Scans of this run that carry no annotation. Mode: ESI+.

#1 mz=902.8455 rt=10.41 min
263.2365 31
264.2402 27
265.2501 25
339.2896 46
340.2934 38
341.3001 26
552.5059 28
553.5099 26
575.5010 28
576.5052 54
577.5162 156
578.5231 259
579.5252 231
599.5042 115
600.5076 361
601.5137 620
602.5225 830
603.5271 999
604.5378 729
605.5414 796
606.5534 139
607.5574 157
627.5326 64
628.5381 197
629.5426 345
867.7707 128
885.7820 717
899.9155 38

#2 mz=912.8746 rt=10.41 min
203.1805 54
262.2551 16
264.2695 112
269.2276 64
287.2383 113
327.2906 47
339.2891 51
565.5209 68
589.5229 52
591.5363 999
599.5061 57
601.5201 25
603.5325 37
611.5040 64
612.6025 19
613.5209 250
614.6238 157
615.5355 56
617.5521 17
625.5207 272
627.5339 73
628.6026 25
630.6191 55
632.6340 30
639.5367 46
877.7617 18
894.8655 858
895.7772 244

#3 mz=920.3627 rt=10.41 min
74.0999 6
575.4997 9
577.5222 10
591.5296 14
603.5392 12
604.5318 12
613.8964 93
613.9250 7
614.8964 220
615.9006 287
616.8805 5
616.9006 11
901.8569 6
901.8893 15
917.8723 9
920.3596 999

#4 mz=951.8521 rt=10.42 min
293.2264 32
311.2371 64
312.2402 37
313.2529 55
314.2578 32
339.2904 51
341.3060 49
603.5362 544
604.5387 930
605.5515 615
606.5543 999
624.5068 30
627.5359 57
628.5368 120
629.5531 77
630.5546 162
649.5186 183
650.5238 411
651.5342 192
652.5387 430
653.5538 41
654.5529 97
678.5544 42
893.7589 31
916.7866 48
933.8743 42
934.7953 566
948.7822 48

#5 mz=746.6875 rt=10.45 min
74.0994 55
100.1123 177
102.1298 44
184.0734 243
287.2557 7
317.1684 51
318.1847 36
369.3522 223
605.5547 30
746.6789 999

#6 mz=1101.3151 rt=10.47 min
281.0462 67
341.0095 74
355.0688 359
371.0932 171
429.0855 165
430.0818 55
445.1193 196
445.1405 140
446.1250 224
505.1100 119
855.7351 117
1101.3196 999

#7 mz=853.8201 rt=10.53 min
523.4739 26
524.4752 39
550.4909 40
551.4996 153
552.5052 389
553.5087 639
554.5128 421
577.5175 89
578.5214 470
579.5262 999
580.5288 857
581.5421 40
582.5452 31
606.5541 18
607.5629 35
608.5529 30
608.5748 25
836.7703 23

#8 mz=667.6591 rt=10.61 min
135.1171 34
147.1170 45
148.1201 16
149.1325 21
161.1326 51
162.1362 20
175.1482 30
189.1642 20
203.1798 21
215.1797 22
217.1947 13
219.2107 14
229.1960 16
233.2267 23
234.2303 15
243.2113 38
244.2143 26
247.2421 17
257.2266 22
258.2303 16
259.2429 24
260.2457 18
273.2584 15
287.2739 23
288.2773 19
369.3514 900
370.3549 999
650.5961 18

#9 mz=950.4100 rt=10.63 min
102.1250 17
339.2801 22
577.4966 21
579.5623 19
599.5012 13
601.5061 35
603.5166 11
603.5316 37
605.5505 128
605.5831 10
612.8923 19
613.8891 184
627.5402 99
629.5507 142
631.5464 10
631.5749 54
633.5710 16
644.9443 30
645.9464 415
646.9510 33
651.5372 13
651.5563 22
655.5889 41
677.5806 10
911.7917 36
928.8092 12
933.7862 20
950.4117 999

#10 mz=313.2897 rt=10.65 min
59.0600 21
81.0709 43
84.0848 31
88.1141 38
91.0552 692
116.1414 91
117.1497 22
121.1044 52
135.1189 39
149.0229 999
159.1163 26
163.1479 39
173.1343 62
187.1391 28
189.1681 51
205.0837 317
212.1436 69
226.1628 31
229.1933 31
235.9962 52
239.0655 31
239.0818 31
243.2078 42
269.0314 78
269.0517 22
296.1784 23
296.2525 35
313.2878 699

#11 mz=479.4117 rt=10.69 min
88.0777 27
88.1134 999
89.1162 249
309.1502 12
392.2261 36

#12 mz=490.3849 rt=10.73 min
55.0642 11
83.0889 89
84.0791 13
88.1137 57
100.1134 574
113.1309 10
149.0241 24
161.1337 24
370.3602 142
473.3466 42
490.3876 999

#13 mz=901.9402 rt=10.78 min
576.5120 32
577.5172 43
578.5269 49
599.5051 37
600.5071 95
600.6131 26
601.5189 427
602.5223 999
602.6262 215
603.5358 260
604.5397 538
604.6381 30
606.5639 32
627.5282 29
628.5361 58
866.7683 33
884.7810 263
884.8767 75

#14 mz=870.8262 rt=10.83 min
369.3561 6
573.4974 9
575.5088 6
579.5371 22
580.5388 97
581.5408 261
582.5443 341
583.5462 231
597.4722 5
599.5035 8
783.5496 6
783.5748 8
853.7316 6
870.8249 999

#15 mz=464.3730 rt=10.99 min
57.0784 29
74.0982 836
88.1104 91
102.1289 33
147.0696 59
147.0798 16
223.0657 29
341.0200 48
343.0019 24
343.0236 30
431.0866 54
447.1011 62
447.1259 55
464.3785 999

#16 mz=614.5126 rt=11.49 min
88.1134 6
100.1128 151
133.0871 6
238.9660 7
252.9850 27
267.0001 27
281.0148 93
295.0332 28
309.0452 23
309.0817 7
415.2455 7
489.0706 5
549.3316 24
551.3057 10
563.3427 113
579.3738 132
579.5133 8
579.5388 20
596.4079 5
597.3792 46
597.4055 10
597.4316 5
597.4591 37
614.5142 999

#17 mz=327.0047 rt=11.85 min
77.0399 38
80.9495 23
80.9750 38
88.1130 107
89.1154 38
98.9847 921
151.0540 25
152.0628 143
153.0714 85
155.0851 32
168.0575 59
174.9920 609
180.1051 28
197.1097 24
215.0258 206
224.9793 39
228.0938 64
229.1048 31
233.0365 71
240.1684 36
244.9511 37
245.1527 23
250.9990 597
251.0466 137
266.9901 135
285.1553 41
310.1719 42
327.0089 999

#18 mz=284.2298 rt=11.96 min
84.0820 39
88.1131 999
102.0904 23
102.1287 27
114.9604 59
127.0861 48
155.0822 45
161.0964 25
164.9995 30
179.9944 36
180.0283 25
183.0759 35
183.1113 49
197.1314 121
199.1798 112
199.9661 32
200.1407 25
201.1615 37
224.1380 44
225.1238 103
239.1468 112
242.1503 72
242.1865 24
249.1846 50
266.1884 44
267.1483 129
267.1930 36
284.2315 624

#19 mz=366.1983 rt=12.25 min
84.0809 16
88.1129 581
102.1286 19
127.0866 21
181.0613 20
181.0781 11
201.0457 83
223.1099 52
257.2145 14
263.0188 13
265.1312 16
279.0938 999
279.1847 12
282.1827 38
283.1451 11
296.9181 17
313.2560 14
314.9328 11
324.1992 26
331.2526 45
331.9530 21
349.2776 12
366.2012 396

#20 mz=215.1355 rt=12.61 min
69.9627 83
71.9420 55
84.0830 24
85.0418 28
88.1122 23
89.0355 102
105.0304 25
113.0341 28
113.9508 999
114.0343 21
123.0801 19
127.0864 45
128.0889 56
131.0819 226
131.9611 120
141.9585 16
154.9772 911
155.0816 20
155.1163 27
155.9956 38
156.0808 38
170.0857 19
173.0928 95
173.1283 516
173.9847 20
174.0065 114
198.1306 90
215.1361 641

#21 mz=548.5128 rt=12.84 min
88.1139 22
102.1269 11
107.0496 133
121.0652 19
149.0596 332
163.1114 48
167.0701 190
205.1226 21
219.1722 22
419.3527 788
475.4152 999
489.2513 18
513.4143 11
531.2686 13
531.4106 16
531.4788 125

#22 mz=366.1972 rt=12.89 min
84.0828 12
88.1131 565
102.1278 11
139.0139 10
181.0653 13
196.1085 11
201.0463 106
223.1077 51
263.0176 19
265.1283 12
279.0938 999
279.1824 22
282.1846 32
283.1758 15
306.1536 13
324.1926 33
331.2511 34
349.2297 11
366.2007 411

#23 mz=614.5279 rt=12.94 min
83.0869 57
89.0623 26
100.1129 999
133.0867 36
238.9716 53
252.9854 101
267.0013 168
268.9842 36
281.0146 516
295.0301 155
309.0432 107
309.0867 33
521.2567 71
549.3273 139
551.2943 51
563.3456 546
579.3770 663
579.5354 146
597.3801 262
597.4540 160

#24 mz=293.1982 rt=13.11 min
84.0836 73
88.1138 365
98.9756 43
102.1287 999
113.9517 53
126.0680 51
127.0857 50
128.9534 91
135.0034 35
149.0224 54
154.9741 55
168.1154 50
172.9889 367
173.0137 54
173.9838 64
192.1151 77
192.1518 42
204.9749 45
209.1148 86
210.1239 80
210.1588 106
232.9399 40
232.9836 86
233.0404 131
233.0668 42
237.1127 174
251.1207 46
251.1484 109

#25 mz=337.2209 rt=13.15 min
59.0633 48
84.0822 58
88.1125 44
104.9931 43
127.0871 33
128.9543 23
152.0472 25
186.9964 50
194.0932 43
195.0790 23
212.1406 23
216.9474 44
218.9434 27
233.0743 26
236.1400 135
238.1552 46
253.1654 27
254.1530 185
254.1838 33
254.9834 52
268.9988 38
276.9066 50
276.9526 54
277.1545 25
279.0931 91
295.1413 49
295.2133 49
337.2248 999

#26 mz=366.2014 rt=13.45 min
84.0822 11
88.1133 542
127.0869 11
181.0616 18
201.0461 94
223.0735 14
223.1084 63
263.0164 15
265.1241 18
279.0934 999
279.1826 13
282.1804 39
283.1391 11
283.1784 14
324.1895 26
331.2586 29
349.2543 10
349.2853 14
366.2011 388

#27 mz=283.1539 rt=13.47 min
84.0826 125
88.1141 270
96.9506 111
102.9693 525
114.9614 999
127.0877 210
154.0965 193
155.0825 100
162.9890 313
163.0261 348
171.0220 477
180.9783 95
181.0633 114
181.9825 124
182.0608 102
196.1448 415
198.1198 116
223.0457 105
223.0738 127
223.1097 295
223.1446 105
224.1073 127
227.0876 347
238.9762 142
241.1236 117
241.1537 164
265.1789 107
266.1400 92

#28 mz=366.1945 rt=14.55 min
84.0813 14
88.1132 541
127.0867 12
181.0608 13
201.0465 110
222.1225 13
223.1062 55
263.0199 20
265.1276 16
279.0939 999
279.1806 19
282.1826 28
283.1367 11
283.1793 19
296.9154 16
324.1949 34
331.2498 31
349.1861 11
349.2329 11
349.2816 14

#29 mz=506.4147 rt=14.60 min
74.0993 20
88.1134 171
102.1290 21
116.1073 13
116.1437 999
419.2386 18
423.2401 13
471.2229 13
506.4220 454

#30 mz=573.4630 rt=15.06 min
59.0630 199
252.9845 10
261.1143 16
453.1978 23
455.2201 15
490.2843 24
513.1774 20
513.2213 8
513.2820 8
538.3334 8
573.4671 999

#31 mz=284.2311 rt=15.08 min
84.0821 65
88.1131 999
114.9618 71
127.0870 61
138.9681 35
155.0843 48
157.0981 36
164.0313 35
179.9929 49
183.0785 49
183.1120 57
197.1298 108
199.1811 144
199.9657 34
201.1590 40
224.0416 42
224.1391 58
225.1245 104
239.1479 119
242.1495 74
242.1856 34
249.1822 64
266.1411 35
266.1869 51
267.1359 96
267.1721 53
267.2375 33
284.2317 699

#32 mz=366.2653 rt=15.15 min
84.0823 12
88.1129 668
102.1287 11
139.0141 16
181.0608 24
201.0465 105
223.0742 19
223.1080 63
257.2118 13
263.0204 16
265.1318 11
279.0936 999
279.1792 26
282.1824 36
283.1778 17
283.2104 12
296.9202 12
324.1926 31
331.2511 39
349.2022 11
349.2640 18
366.2638 212

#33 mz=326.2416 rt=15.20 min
59.0520 20
84.0807 25
88.0784 28
88.1132 999
89.1158 58
100.1134 25
102.1278 24
117.0898 18
127.0864 18
165.0050 36
171.1125 24
181.0150 57
181.0573 19
225.1252 25
225.1548 26
239.1491 104
241.1877 32
265.9556 54
265.9899 108
266.0320 23
266.1465 24
267.1362 28
284.1598 46
284.1941 28
291.1938 21
309.1812 20
309.2292 207
309.2522 23

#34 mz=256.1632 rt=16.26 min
59.0511 24
77.0393 21
84.0821 88
85.0411 109
88.1130 38
89.0602 55
101.1091 26
105.0343 169
113.9509 116
127.0515 27
127.0868 308
133.0856 74
135.9657 37
154.9780 221
155.0469 24
155.0817 55
163.0757 501
169.0992 32
173.0921 21
173.1290 28
177.1123 24
195.9540 78
196.0059 41
197.0933 47
198.1201 20
214.1551 182
239.1436 999
256.1666 542

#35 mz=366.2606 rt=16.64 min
84.0826 19
88.1133 589
127.0862 10
181.0606 22
201.0462 90
223.1094 51
263.0216 15
265.1327 21
279.0937 999
279.1797 18
282.1828 40
283.1385 13
283.1737 18
296.9162 14
306.1614 11
313.2563 11
324.1942 23
331.2499 37
349.2696 18
366.2643 226

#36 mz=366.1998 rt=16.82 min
84.0825 15
88.1134 579
127.0861 12
181.0605 26
201.0465 96
223.1098 64
263.0198 25
265.1356 15
279.0943 999
279.1826 20
282.1832 42
283.1404 13
283.1784 17
283.2107 14
305.9536 13
324.1917 35
331.2545 38
331.9559 11
349.2953 16
366.2014 368

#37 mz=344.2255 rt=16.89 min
88.1129 61
89.0611 19
98.9848 161
102.1286 12
133.0858 23
152.0617 26
153.0690 29
174.9919 135
177.1115 11
215.0252 55
228.0935 16
233.0377 31
251.0003 142
251.0473 27
327.0088 377
327.0785 999
327.2018 139
344.2290 171

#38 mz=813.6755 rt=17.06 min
184.0733 248
185.0769 8
628.5395 19
753.4888 8
795.6783 17
811.0760 7
813.6849 999

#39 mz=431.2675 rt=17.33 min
59.0628 50
88.1135 707
89.1170 105
100.1116 46
101.1166 37
102.1281 220
103.1318 103
128.9519 42
263.0218 45
304.9988 48
310.9445 122
326.8689 50
326.9273 134
326.9579 184
336.9092 68
348.2054 104
348.9931 467
349.0623 130
370.9179 214
370.9595 169
371.2350 71
378.9167 999
387.0073 164
395.9390 184
396.9329 258
413.2415 38
413.9583 245
414.2894 38

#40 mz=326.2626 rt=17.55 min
59.0516 28
84.0814 42
88.0772 19
88.1130 999
89.1170 54
100.1133 32
102.1273 33
107.9669 34
127.0867 47
165.0034 34
181.0147 88
183.0768 21
183.1059 28
223.9782 35
224.1073 22
225.0855 41
239.1476 125
242.1853 19
243.1899 22
265.9551 48
265.9884 104
266.9854 20
267.1560 25
284.1657 63
291.1900 26
309.1585 32
309.1895 32
309.2284 228

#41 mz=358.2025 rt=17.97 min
88.1127 26
91.0550 22
98.9770 21
100.1126 14
136.9189 10
149.0221 22
152.0619 21
165.0694 20
167.0853 12
205.0870 15
214.9554 15
215.0265 11
228.0909 11
229.0410 33
233.0393 11
247.0486 14
256.8690 23
256.9639 331
313.1449 46
323.0798 10
341.0945 999
358.2014 202

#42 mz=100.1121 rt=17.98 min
53.0421 50
55.0579 999
83.0879 801
100.1146 739

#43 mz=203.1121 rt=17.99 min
59.0591 29
82.9990 868
84.0016 17
101.0087 909
101.9446 210
101.9681 38
102.0893 38
111.0049 100
119.0214 41
143.0173 290
143.0543 999
146.0874 205
161.1024 24
203.1127 556

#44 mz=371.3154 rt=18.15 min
59.0629 999
59.0905 59
83.0869 14
88.1131 284
89.1116 15
98.9746 31
100.1096 41
100.1165 87
101.0594 93
111.0435 32
111.0532 49
129.0545 373
147.0643 93
154.0804 76
171.1116 20
208.1623 44
241.1869 72
270.1012 101
310.8886 181
326.1715 250
326.2888 139
354.1764 116
354.2009 29
354.3736 87

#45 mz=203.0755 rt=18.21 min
60.0509 32
82.9990 999
101.0094 779
101.9515 36
101.9752 45
102.0941 38
102.9604 27
102.9707 73
111.0042 64
118.0856 24
125.0248 59
125.0464 32
128.9511 61
143.0205 299
143.0554 869
143.9967 24
144.0300 26
157.0731 27
160.1142 22
161.0586 25
161.0801 22
161.0951 25
161.9676 81
162.0072 47
173.1108 55
185.0616 45
186.1157 30
203.0741 118

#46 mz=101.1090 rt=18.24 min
54.0488 13
55.0575 116
56.0607 196
59.0634 356
60.0466 23
82.9993 13
83.0890 19
84.0901 231
101.1106 999

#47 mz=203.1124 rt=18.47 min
82.9995 999
83.9984 28
100.9754 16
101.0087 771
101.9497 96
101.9784 117
102.0921 23
102.9673 63
111.0089 33
120.9396 17
122.0987 34
125.0215 17
125.0436 17
128.9555 53
143.0185 256
143.0540 998
144.0326 62
146.1007 19
161.0975 52
161.9646 131
173.1183 30
185.0758 42
185.1248 32
186.0747 32
186.1125 63
188.1336 35
203.1140 453

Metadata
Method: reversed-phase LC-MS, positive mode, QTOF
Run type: pooled QC
Project: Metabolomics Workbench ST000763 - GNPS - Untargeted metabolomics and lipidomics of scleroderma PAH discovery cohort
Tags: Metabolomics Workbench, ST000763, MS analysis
